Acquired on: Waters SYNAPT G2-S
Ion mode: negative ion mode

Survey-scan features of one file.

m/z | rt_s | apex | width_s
384.769 | 574 | 4.0e2 | 49
614.820 | 574 | 4.0e2 | 85
547.275 | 574 | 3.9e2 | 15
784.741 | 574 | 3.8e2 | 29
520.743 | 574 | 3.7e2 | 54
346.815 | 574 | 3.3e2 | 29
798.798 | 574 | 3.1e2 | 118
179.056 | 574 | 3.1e2 | 49
196.869 | 574 | 3.0e2 | 37
364.873 | 574 | 2.5e2 | 29
118.927 | 577 | 1.4e3 | 57
410.860 | 577 | 1.2e3 | 54
478.846 | 577 | 8.3e2 | 54
348.818 | 577 | 6.4e2 | 37
272.883 | 577 | 6.4e2 | 61
458.771 | 577 | 5.9e2 | 32
317.950 | 577 | 4.5e2 | 125
272.821 | 577 | 4.5e2 | 49
484.791 | 577 | 4.4e2 | 49
326.903 | 577 | 4.1e2 | 69
416.804 | 577 | 3.9e2 | 49
840.782 | 577 | 3.8e2 | 24
682.807 | 577 | 3.3e2 | 49
220.846 | 577 | 3.3e2 | 37
792.695 | 577 | 2.5e2 | 49
374.810 | 581 | 1.1e3 | 45
306.920 | 581 | 1.1e3 | 25
358.845 | 581 | 1.1e3 | 74
187.007 | 581 | 1.0e3 | 72
714.752 | 581 | 8.6e2 | 49
442.804 | 581 | 8.0e2 | 69
646.767 | 581 | 6.2e2 | 94
698.780 | 581 | 6.1e2 | 37
390.785 | 581 | 6.0e2 | 33
824.812 | 581 | 4.5e2 | 37
724.870 | 581 | 4.0e2 | 42
500.765 | 581 | 3.6e2 | 37
604.702 | 581 | 3.3e2 | 37
620.766 | 581 | 2.9e2 | 49
720.702 | 581 | 2.7e2 | 33
730.816 | 581 | 2.6e2 | 40
736.755 | 581 | 2.3e2 | 29
284.841 | 586 | 6.6e2 | 37
332.844 | 586 | 6.5e2 | 42
240.835 | 586 | 6.0e2 | 25
594.752 | 586 | 5.4e2 | 45
187.097 | 586 | 5.0e2 | 105
834.759 | 586 | 4.4e2 | 40
146.922 | 586 | 4.3e2 | 69
145.932 | 586 | 3.7e2 | 37
512.790 | 586 | 3.6e2 | 37
294.180 | 586 | 3.4e2 | 40
444.890 | 586 | 3.0e2 | 49
339.759 | 586 | 3.0e2 | 40
636.739 | 586 | 2.7e2 | 42
736.667 | 586 | 2.5e2 | 48
495.821 | 586 | 2.4e2 | 60
504.771 | 586 | 2.2e2 | 37
426.832 | 589 | 1.0e3 | 69
178.051 | 589 | 6.4e2 | 62
546.833 | 589 | 6.4e2 | 57
435.203 | 589 | 5.5e2 | 45
798.721 | 589 | 5.4e2 | 80
730.718 | 589 | 4.6e2 | 33
820.698 | 589 | 3.8e2 | 52
385.937 | 589 | 3.0e2 | 40
392.875 | 589 | 2.9e2 | 28
832.752 | 589 | 2.8e2 | 25
264.967 | 589 | 2.5e2 | 53
668.766 | 589 | 2.3e2 | 53
484.695 | 589 | 2.3e2 | 28
500.659 | 589 | 2.1e2 | 35
804.669 | 589 | 2.1e2 | 45
101.934 | 594 | 1.4e3 | 165
290.859 | 594 | 8.5e2 | 62
578.777 | 594 | 8.1e2 | 74
484.858 | 594 | 6.8e2 | 40
313.835 | 594 | 5.6e2 | 77
375.181 | 594 | 4.8e2 | 40
510.781 | 594 | 4.8e2 | 49
296.795 | 594 | 4.7e2 | 49
240.928 | 594 | 4.7e2 | 113
646.757 | 594 | 4.2e2 | 29
364.858 | 594 | 3.4e2 | 45
692.537 | 594 | 3.3e2 | 32
304.828 | 594 | 3.0e2 | 60
468.817 | 594 | 2.7e2 | 49
296.889 | 594 | 2.5e2 | 157
146.929 | 594 | 2.5e2 | 32
172.991 | 594 | 2.2e2 | 72
285.841 | 594 | 1.8e2 | 65
431.191 | 598 | 2.0e3 | 49
239.835 | 598 | 1.1e3 | 65
145.924 | 598 | 1.1e3 | 92
328.809 | 598 | 9.1e2 | 57
223.840 | 598 | 6.2e2 | 65
526.762 | 598 | 5.4e2 | 40
236.842 | 598 | 5.2e2 | 52
142.929 | 598 | 5.2e2 | 48
202.858 | 598 | 5.1e2 | 61
678.799 | 598 | 5.0e2 | 40
762.670 | 598 | 3.7e2 | 25
212.002 | 598 | 3.5e2 | 114
568.752 | 598 | 2.9e2 | 44
846.721 | 598 | 2.9e2 | 113
712.740 | 598 | 2.7e2 | 28
176.895 | 598 | 2.0e2 | 48
280.830 | 598 | 1.8e2 | 28
201.858 | 602 | 1.3e3 | 97
377.272 | 602 | 9.9e2 | 57
198.864 | 602 | 8.1e2 | 77
322.796 | 602 | 7.4e2 | 49
510.792 | 602 | 6.8e2 | 85
254.809 | 602 | 6.0e2 | 57
730.730 | 602 | 5.3e2 | 28
814.679 | 602 | 3.4e2 | 37
432.856 | 602 | 3.2e2 | 20
469.900 | 602 | 2.7e2 | 28
816.688 | 602 | 2.6e2 | 37
296.870 | 602 | 2.6e2 | 40
538.880 | 602 | 2.1e2 | 40
678.705 | 609 | 4.7e2 | 48
594.743 | 609 | 4.3e2 | 24
406.749 | 609 | 3.6e2 | 53
516.801 | 609 | 3.6e2 | 28
746.703 | 609 | 3.4e2 | 81
552.779 | 609 | 3.1e2 | 43
212.910 | 614 | 1.2e3 | 110
141.924 | 614 | 7.6e2 | 178
184.864 | 614 | 6.4e2 | 65
390.783 | 614 | 5.8e2 | 53
720.763 | 614 | 5.2e2 | 53
329.809 | 614 | 4.6e2 | 37
678.717 | 614 | 3.7e2 | 32
306.823 | 618 | 1.2e3 | 45
238.814 | 618 | 5.9e2 | 82
668.751 | 618 | 4.1e2 | 48
788.771 | 618 | 3.7e2 | 28
280.907 | 618 | 3.5e2 | 40
421.225 | 618 | 3.0e2 | 40
228.883 | 618 | 2.5e2 | 32
804.718 | 618 | 2.4e2 | 28
830.662 | 618 | 2.4e2 | 28
748.788 | 618 | 2.1e2 | 76
484.865 | 623 | 1.2e3 | 48
280.898 | 623 | 9.7e2 | 53
500.835 | 623 | 7.5e2 | 33
746.784 | 623 | 5.6e2 | 40
356.161 | 623 | 3.1e2 | 45
332.841 | 623 | 3.1e2 | 23
137.891 | 623 | 2.9e2 | 48
784.740 | 623 | 2.1e2 | 32
532.776 | 623 | 2.0e2 | 48
600.758 | 623 | 2.0e2 | 45
172.941 | 623 | 1.3e2 | 28
578.866 | 626 | 3.1e2 | 141
334.920 | 626 | 2.8e2 | 57
612.809 | 626 | 2.7e2 | 61
312.836 | 631 | 1.6e3 | 65
416.876 | 631 | 1.3e3 | 73
584.803 | 631 | 6.7e2 | 37
526.766 | 631 | 3.0e2 | 28
679.134 | 631 | 2.8e2 | 65
233.972 | 631 | 2.6e2 | 25
166.955 | 631 | 2.0e2 | 23
128.928 | 634 | 1.5e3 | 183
507.111 | 634 | 1.2e3 | 65
348.886 | 634 | 1.1e3 | 113
439.124 | 634 | 5.5e2 | 36
820.720 | 634 | 3.4e2 | 28
476.835 | 634 | 2.1e2 | 68
537.884 | 634 | 2.0e2 | 36
792.853 | 634 | 1.8e2 | 28
128.035 | 634 | 1.8e2 | 40
688.749 | 634 | 1.4e2 | 37
543.160 | 638 | 8.7e2 | 85
479.115 | 638 | 6.0e2 | 41
643.090 | 638 | 5.4e2 | 52
626.781 | 638 | 5.4e2 | 53
458.865 | 638 | 5.1e2 | 97
307.158 | 638 | 4.2e2 | 15
727.044 | 638 | 3.6e2 | 40
778.733 | 638 | 3.1e2 | 50
795.038 | 638 | 2.9e2 | 80
284.843 | 638 | 2.6e2 | 28
842.770 | 638 | 2.4e2 | 81
417.874 | 638 | 1.9e2 | 48
423.160 | 643 | 8.8e2 | 52
244.975 | 643 | 2.1e2 | 48
339.909 | 643 | 1.6e2 | 25
475.173 | 646 | 1.2e3 | 56
559.136 | 646 | 5.8e2 | 35
822.714 | 646 | 2.4e2 | 33
239.070 | 646 | 2.1e2 | 36
128.960 | 646 | 1.9e2 | 40
328.809 | 651 | 7.7e2 | 81
611.146 | 651 | 5.4e2 | 53
627.121 | 651 | 4.7e2 | 85
779.065 | 651 | 3.2e2 | 48
272.883 | 651 | 2.9e2 | 28
